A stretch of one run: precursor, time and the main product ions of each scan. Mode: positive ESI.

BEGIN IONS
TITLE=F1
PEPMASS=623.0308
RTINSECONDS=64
159.0274 367
262.9070 335
286.1359 373
335.8967 400
364.0964 389
389.9900 367
540.0092 589
558.0209 384
621.2234 416
623.0279 999
END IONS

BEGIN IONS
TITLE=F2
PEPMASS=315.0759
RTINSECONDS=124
97.0282 238
110.0326 91
135.0304 282
140.9777 106
147.1162 92
150.0774 104
152.0558 999
159.0778 98
165.0244 100
197.1307 109
END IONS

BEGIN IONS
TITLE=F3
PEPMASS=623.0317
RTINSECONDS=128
265.9363 210
354.7354 263
377.2549 218
379.0486 255
430.9586 247
435.1244 313
450.9741 214
474.8470 214
540.0118 999
623.0311 897
END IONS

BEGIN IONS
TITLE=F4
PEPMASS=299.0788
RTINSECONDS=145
109.1024 180
136.0607 999
152.0516 245
193.0820 194
194.9899 164
199.0890 160
201.0038 187
247.0875 166
257.2404 254
257.8996 164
END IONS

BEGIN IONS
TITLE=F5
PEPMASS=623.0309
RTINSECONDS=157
269.1191 258
305.0511 300
353.9603 326
413.9774 515
477.9851 489
540.0016 347
540.9469 326
541.9969 263
558.0223 321
623.0298 999
END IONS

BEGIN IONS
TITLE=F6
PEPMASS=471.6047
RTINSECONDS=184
112.0499 155
136.0592 999
152.0559 648
232.0822 135
268.1042 143
287.0989 139
312.0451 126
327.0554 169
355.1176 139
462.0983 162
END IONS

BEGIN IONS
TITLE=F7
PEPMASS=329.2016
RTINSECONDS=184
126.0577 202
129.1010 999
130.0992 208
136.0602 459
137.0613 231
199.1089 206
226.1529 204
227.1509 307
244.1618 694
280.1609 198
END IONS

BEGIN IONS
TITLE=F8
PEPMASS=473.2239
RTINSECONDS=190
112.0533 364
132.0973 158
136.0631 379
152.0565 243
199.1302 186
216.0809 213
217.0758 199
229.1520 999
230.1568 261
281.1382 162
END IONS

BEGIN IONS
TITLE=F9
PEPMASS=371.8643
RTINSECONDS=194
110.0717 460
127.0856 237
129.0994 289
183.1479 206
251.1141 999
252.1142 333
255.1415 254
268.1312 304
290.1249 206
308.1296 410
END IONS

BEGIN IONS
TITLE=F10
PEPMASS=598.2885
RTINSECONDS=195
112.0500 171
136.0626 159
171.0764 140
286.1433 136
341.1841 161
428.2024 267
513.2369 999
513.7407 570
514.2494 238
551.2820 142
END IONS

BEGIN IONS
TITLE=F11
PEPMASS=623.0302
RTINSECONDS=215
111.0821 193
114.0558 215
237.1624 186
267.0857 215
349.9673 228
385.0215 190
540.0075 439
561.8656 177
605.2316 190
623.0380 999
END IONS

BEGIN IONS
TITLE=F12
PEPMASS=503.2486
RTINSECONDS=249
143.0863 221
207.1122 196
229.1523 999
230.1646 168
247.1066 270
302.1525 204
372.1541 254
416.8793 171
443.7130 185
503.2463 188
END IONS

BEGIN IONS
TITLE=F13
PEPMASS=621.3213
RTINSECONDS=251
120.0849 930
120.1057 469
211.1512 482
258.1458 655
302.2042 772
320.1221 999
387.1965 538
433.2077 710
451.1346 462
539.9933 475
END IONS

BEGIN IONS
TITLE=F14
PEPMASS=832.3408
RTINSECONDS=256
108.0565 98
201.1197 114
225.1162 95
229.1536 999
230.1543 267
328.2178 97
354.9716 104
355.0646 101
606.1163 90
798.2920 101
END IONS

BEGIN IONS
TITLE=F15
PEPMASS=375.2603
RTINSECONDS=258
98.0998 141
113.0579 196
115.0762 154
116.0696 176
116.1064 302
121.0290 171
127.0735 137
158.1168 999
296.2258 241
339.2574 127
END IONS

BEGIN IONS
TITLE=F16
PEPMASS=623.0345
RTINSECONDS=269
163.0768 503
167.0893 542
173.0884 503
187.1102 495
216.1404 511
280.2057 611
373.7730 619
394.1951 588
540.0020 526
623.0271 999
END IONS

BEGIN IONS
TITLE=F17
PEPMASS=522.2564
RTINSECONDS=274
142.0278 126
157.0610 130
203.0612 248
227.0998 198
302.1481 999
303.1537 257
304.1087 157
326.1719 298
399.1757 250
424.4510 166
END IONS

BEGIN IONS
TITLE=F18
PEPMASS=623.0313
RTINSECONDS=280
120.0796 956
131.0726 337
215.1374 549
346.1504 347
351.9666 353
410.2412 358
437.1920 407
558.0231 494
565.1917 375
623.0328 999
END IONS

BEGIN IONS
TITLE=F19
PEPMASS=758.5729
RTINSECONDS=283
131.0612 83
135.0001 80
184.0715 999
187.0149 104
303.1622 102
334.1652 91
376.1090 87
413.0078 83
463.2357 84
534.8480 79
END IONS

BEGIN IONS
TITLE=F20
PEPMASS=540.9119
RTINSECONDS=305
152.9991 175
210.0631 337
352.9475 627
354.9442 999
379.0318 433
380.0411 248
381.0278 372
382.0693 172
538.9164 188
540.9091 250
END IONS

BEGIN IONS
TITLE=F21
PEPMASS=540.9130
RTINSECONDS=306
152.9987 182
202.9483 144
352.9445 899
353.9501 143
354.9460 999
355.9506 180
379.0318 593
381.0295 586
538.9150 222
540.9131 342
END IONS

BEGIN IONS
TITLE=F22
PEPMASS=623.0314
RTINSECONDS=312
261.1568 333
300.1480 343
339.2911 570
381.0173 318
399.9702 328
435.0042 313
506.0882 318
524.3625 323
540.0063 313
623.0311 999
END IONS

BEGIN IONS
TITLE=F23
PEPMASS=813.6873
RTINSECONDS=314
116.0708 83
124.9976 162
173.0779 81
184.0716 999
186.0769 147
329.1910 95
490.1347 87
511.4202 90
622.8809 94
810.6063 123
END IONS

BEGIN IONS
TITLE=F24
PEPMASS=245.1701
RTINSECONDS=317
104.0484 85
104.0788 91
143.0768 89
159.0676 999
160.0734 195
172.0737 310
186.0882 114
201.0830 113
207.0063 116
245.1676 210
END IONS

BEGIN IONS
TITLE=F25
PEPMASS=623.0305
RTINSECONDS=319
109.1004 468
129.1023 460
147.1065 531
276.1768 500
297.1592 500
415.0708 492
437.1954 632
540.0036 999
556.8337 562
595.1249 687
END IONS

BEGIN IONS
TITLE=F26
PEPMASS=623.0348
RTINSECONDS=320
204.1076 363
216.1400 353
265.2545 470
460.0023 363
519.5527 374
540.0123 683
540.0695 358
558.0399 470
603.5414 411
623.0269 999
END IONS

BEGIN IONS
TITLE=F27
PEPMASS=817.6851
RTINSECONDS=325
184.0713 999
185.0750 200
211.1280 100
250.1816 91
437.1896 90
612.7361 87
621.2540 90
686.9310 84
742.9550 123
799.1453 93
END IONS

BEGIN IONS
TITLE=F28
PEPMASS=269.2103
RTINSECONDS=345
107.0874 167
114.0343 140
132.9683 135
159.0675 999
160.0718 431
172.0735 190
173.0807 173
183.0632 160
192.9496 127
230.1397 186
END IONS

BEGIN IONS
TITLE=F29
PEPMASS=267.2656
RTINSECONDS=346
133.0692 115
145.0481 119
149.0587 159
159.0662 999
172.0761 382
175.0579 120
191.0381 115
196.0771 169
197.0888 110
198.0892 171
END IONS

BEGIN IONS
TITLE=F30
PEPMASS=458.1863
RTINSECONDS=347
119.0817 71
135.0764 126
319.1946 437
337.2016 999
338.2073 72
339.1880 71
339.2126 99
347.7574 76
355.2182 121
356.2187 95
END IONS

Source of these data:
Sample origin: Homo sapiens
MS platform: maXis
Study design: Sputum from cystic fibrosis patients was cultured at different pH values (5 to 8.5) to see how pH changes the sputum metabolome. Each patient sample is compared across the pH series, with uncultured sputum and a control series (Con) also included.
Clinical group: cystic fibrosis
Treatment: culture in medium at set pH
Material: cystic fibrosis sputum
Dose: pH 8.5
Title: WinCF pH Experiment Dec 2015
